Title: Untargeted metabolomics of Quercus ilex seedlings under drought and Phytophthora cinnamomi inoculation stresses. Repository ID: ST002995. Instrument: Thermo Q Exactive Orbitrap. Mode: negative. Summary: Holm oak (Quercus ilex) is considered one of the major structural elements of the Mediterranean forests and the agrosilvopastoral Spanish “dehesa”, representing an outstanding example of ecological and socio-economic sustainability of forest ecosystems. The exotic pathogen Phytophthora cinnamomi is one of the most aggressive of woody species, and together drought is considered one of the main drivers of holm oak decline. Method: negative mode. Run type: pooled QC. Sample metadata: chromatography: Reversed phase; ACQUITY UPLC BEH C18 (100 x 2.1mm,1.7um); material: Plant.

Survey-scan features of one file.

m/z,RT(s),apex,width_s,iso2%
113.555,523,7.4e5,3,-
101.934,524,2.2e6,3,-
113.554,525,9.2e5,6,-
313.071,525,1.9e6,3,-
937.180,525,3.4e6,3,-
891.174,525,8.7e5,3,19
549.327,526,1.1e6,3,-
645.273,526,1.2e6,3,-
577.286,527,6.5e6,3,7
112.420,528,8.8e5,7,-
243.160,528,1.3e6,3,-
91.004,529,5.7e6,7,-
112.982,529,3.0e6,4,-
194.082,529,1.9e6,3,-
102.957,529,1.5e6,63,-
308.075,529,7.5e5,3,-
827.442,529,1.3e6,3,17
575.270,530,1.1e6,3,-
144.923,531,2.6e6,4,-
101.934,531,2.4e6,8,-
549.254,531,1.0e6,3,-
99.926,531,7.5e5,6,-
389.290,532,4.0e6,4,-
112.982,532,3.0e6,6,-
78.959,532,1.9e6,9,-
317.142,532,1.2e6,3,-
113.554,532,9.6e5,10,-
91.004,532,5.4e6,2,-
695.400,532,2.2e6,3,13
313.238,532,1.1e6,3,-
763.387,532,1.1e6,3,12
391.306,533,2.6e6,4,4
146.938,533,1.2e6,90,-
258.915,533,9.1e5,74,-
326.903,533,8.9e5,5,-
112.420,533,9.7e5,3,-
543.280,533,8.9e5,3,-
827.442,534,2.1e6,3,13
112.982,534,3.6e6,4,-
112.990,534,2.9e6,9,-
